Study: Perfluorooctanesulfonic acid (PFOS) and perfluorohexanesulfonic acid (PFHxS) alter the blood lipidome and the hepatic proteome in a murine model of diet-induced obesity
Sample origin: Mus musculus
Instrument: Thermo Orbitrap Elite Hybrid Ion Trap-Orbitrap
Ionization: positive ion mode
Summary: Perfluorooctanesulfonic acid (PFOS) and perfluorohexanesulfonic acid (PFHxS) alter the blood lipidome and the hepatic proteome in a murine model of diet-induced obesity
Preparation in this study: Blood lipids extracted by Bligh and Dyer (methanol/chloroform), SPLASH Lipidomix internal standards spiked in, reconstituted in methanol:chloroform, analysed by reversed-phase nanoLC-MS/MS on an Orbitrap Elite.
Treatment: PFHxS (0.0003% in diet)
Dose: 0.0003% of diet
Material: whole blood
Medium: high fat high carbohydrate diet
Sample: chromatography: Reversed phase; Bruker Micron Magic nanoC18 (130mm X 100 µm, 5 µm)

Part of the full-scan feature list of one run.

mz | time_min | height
685.896 | 32.64 | 1.8e3
432.091 | 32.64 | 1.4e3
707.909 | 32.67 | 2.3e3
604.354 | 32.67 | 1.2e3
802.479 | 32.69 | 2.3e3
661.407 | 32.69 | 1.7e3
587.327 | 32.69 | 1.4e3
683.921 | 32.69 | 1.3e3
562.691 | 32.69 | 1.1e3
587.387 | 32.69 | 1.1e3
633.369 | 32.71 | 2.0e3
790.993 | 32.71 | 1.8e3
668.378 | 32.71 | 1.5e3
614.858 | 32.71 | 1.2e3
609.309 | 32.71 | 1.2e3
451.164 | 32.71 | 1.1e3
665.901 | 32.74 | 3.7e3
447.272 | 32.74 | 1.1e3
645.414 | 32.76 | 4.1e3
687.914 | 32.76 | 3.3e3
683.420 | 32.76 | 2.8e3
725.455 | 32.76 | 2.7e3
679.902 | 32.76 | 2.5e3
718.458 | 32.76 | 2.3e3
769.481 | 32.76 | 1.3e3
701.413 | 32.78 | 3.5e3
709.927 | 32.78 | 3.0e3
705.433 | 32.78 | 2.0e3
846.505 | 32.78 | 1.7e3
729.922 | 32.78 | 1.7e3
690.391 | 32.78 | 1.5e3
663.896 | 32.78 | 1.4e3
686.410 | 32.78 | 1.4e3
708.411 | 32.78 | 1.3e3
727.947 | 32.78 | 1.3e3
633.871 | 32.78 | 1.3e3
803.482 | 32.78 | 1.2e3
686.431 | 32.78 | 1.1e3
754.978 | 32.82 | 4.3e3
631.353 | 32.82 | 2.2e3
723.426 | 32.82 | 2.1e3
648.380 | 32.82 | 1.9e3
670.408 | 32.82 | 1.2e3
704.934 | 32.82 | 1.1e3
667.427 | 32.86 | 5.4e3
636.901 | 32.86 | 4.5e3
368.241 | 32.86 | 2.4e3
677.395 | 32.86 | 2.3e3
731.940 | 32.86 | 2.3e3
441.210 | 32.86 | 2.0e3
692.406 | 32.86 | 2.0e3
790.491 | 32.86 | 1.8e3
762.484 | 32.86 | 1.5e3
638.895 | 32.86 | 1.5e3
742.483 | 32.86 | 1.3e3
699.910 | 32.86 | 1.3e3
503.306 | 32.86 | 1.3e3
609.902 | 32.86 | 1.2e3
591.359 | 32.86 | 1.1e3
647.390 | 32.90 | 2.8e3
727.446 | 32.90 | 2.5e3
711.955 | 32.90 | 2.5e3
751.935 | 32.90 | 1.4e3
518.665 | 32.90 | 1.3e3
590.309 | 32.90 | 1.1e3
641.883 | 32.90 | 1.1e3
430.888 | 32.95 | 9.8e3
432.885 | 32.95 | 7.9e3
428.891 | 32.95 | 4.8e3
505.334 | 32.95 | 4.5e3
434.882 | 32.95 | 3.2e3
592.373 | 32.95 | 3.2e3
542.324 | 32.95 | 2.7e3
753.953 | 32.95 | 2.0e3
625.879 | 32.95 | 1.8e3
799.004 | 32.95 | 1.6e3
749.459 | 32.95 | 1.6e3
696.421 | 32.95 | 1.3e3
707.921 | 32.95 | 1.2e3
746.464 | 33.01 | 5.5e3
353.230 | 33.01 | 4.9e3
655.381 | 33.01 | 2.4e3
500.379 | 33.01 | 2.1e3
675.379 | 33.01 | 1.8e3
721.421 | 33.01 | 1.7e3
451.303 | 33.01 | 1.7e3
745.439 | 33.01 | 1.6e3
525.267 | 33.01 | 1.6e3
603.364 | 33.01 | 1.6e3
579.376 | 33.01 | 1.4e3
736.432 | 33.01 | 1.4e3
483.353 | 33.01 | 1.3e3
697.361 | 33.01 | 1.3e3
658.412 | 33.06 | 7.2e3
440.088 | 33.06 | 6.5e3
732.965 | 33.06 | 6.0e3
699.408 | 33.06 | 2.3e3
757.455 | 33.06 | 2.3e3
637.402 | 33.06 | 1.8e3
677.897 | 33.06 | 1.7e3
616.882 | 33.06 | 1.3e3
812.505 | 33.06 | 1.1e3
592.875 | 33.09 | 2.2e3
533.005 | 33.09 | 1.9e3
719.405 | 33.09 | 1.7e3
614.178 | 33.09 | 1.6e3
759.222 | 33.09 | 1.5e3
623.903 | 33.09 | 1.5e3
427.230 | 33.09 | 1.3e3
688.939 | 33.13 | 7.9e3
666.925 | 33.13 | 7.7e3
653.426 | 33.13 | 3.4e3
691.416 | 33.13 | 3.1e3
600.886 | 33.13 | 3.1e3
471.130 | 33.13 | 2.7e3
669.905 | 33.13 | 2.6e3
449.149 | 33.13 | 2.2e3
570.360 | 33.13 | 2.2e3
799.506 | 33.13 | 1.8e3
698.455 | 33.13 | 1.5e3
614.356 | 33.13 | 1.3e3
592.324 | 33.13 | 1.1e3
680.425 | 33.17 | 8.0e3
710.952 | 33.17 | 7.4e3
702.438 | 33.17 | 7.4e3
644.912 | 33.17 | 6.2e3
675.438 | 33.17 | 4.2e3
399.199 | 33.17 | 3.6e3
614.888 | 33.17 | 3.3e3
735.442 | 33.17 | 2.3e3
777.492 | 33.17 | 2.2e3
350.140 | 33.17 | 2.1e3
620.435 | 33.17 | 2.0e3
577.333 | 33.17 | 1.9e3
478.208 | 33.17 | 1.7e3
755.982 | 33.17 | 1.6e3
678.920 | 33.17 | 1.5e3
497.979 | 33.17 | 1.4e3
710.399 | 33.17 | 1.3e3
387.097 | 33.17 | 1.3e3
763.431 | 33.17 | 1.2e3
394.083 | 33.17 | 1.2e3
430.888 | 33.20 | 7.9e3
636.399 | 33.20 | 6.0e3
578.873 | 33.20 | 2.0e3
482.154 | 33.20 | 1.7e3
547.332 | 33.20 | 1.6e3
674.408 | 33.20 | 1.3e3
556.861 | 33.20 | 1.2e3
586.356 | 33.20 | 1.1e3
571.691 | 33.20 | 1.1e3
393.085 | 33.23 | 5.4e3
475.266 | 33.23 | 2.6e3
542.005 | 33.23 | 2.1e3
647.892 | 33.23 | 2.1e3
591.358 | 33.23 | 1.6e3
435.272 | 33.23 | 1.5e3
689.440 | 33.30 | 5.4e3
622.899 | 33.30 | 4.6e3
768.477 | 33.30 | 3.1e3
631.412 | 33.30 | 2.7e3
680.393 | 33.30 | 2.4e3
735.944 | 33.30 | 1.9e3
442.301 | 33.30 | 1.8e3
512.989 | 33.30 | 1.7e3
757.958 | 33.30 | 1.5e3
733.466 | 33.33 | 4.9e3
677.916 | 33.33 | 4.6e3
697.954 | 33.33 | 4.1e3
601.388 | 33.33 | 2.6e3
441.070 | 33.33 | 2.6e3
353.157 | 33.33 | 2.0e3
409.220 | 33.33 | 1.8e3
625.392 | 33.33 | 1.3e3
363.022 | 33.33 | 1.2e3
380.200 | 33.36 | 4.7e3
594.340 | 33.36 | 3.5e3
675.940 | 33.36 | 3.0e3
401.214 | 33.36 | 2.5e3
576.409 | 33.36 | 1.9e3
383.168 | 33.36 | 1.1e3
357.072 | 33.38 | 1.2e4
724.451 | 33.38 | 6.5e3
614.386 | 33.38 | 4.6e3
741.478 | 33.38 | 3.9e3
755.480 | 33.38 | 3.5e3
479.298 | 33.38 | 1.8e3
423.199 | 33.38 | 1.7e3
557.015 | 33.38 | 1.5e3
351.251 | 33.38 | 1.5e3
385.183 | 33.38 | 1.4e3
730.457 | 33.38 | 1.4e3
548.015 | 33.38 | 1.3e3
562.357 | 33.38 | 1.3e3
719.465 | 33.43 | 5.0e3
743.955 | 33.43 | 3.6e3
393.225 | 33.43 | 3.2e3
633.890 | 33.43 | 3.0e3
765.968 | 33.43 | 2.7e3
768.979 | 33.43 | 2.4e3
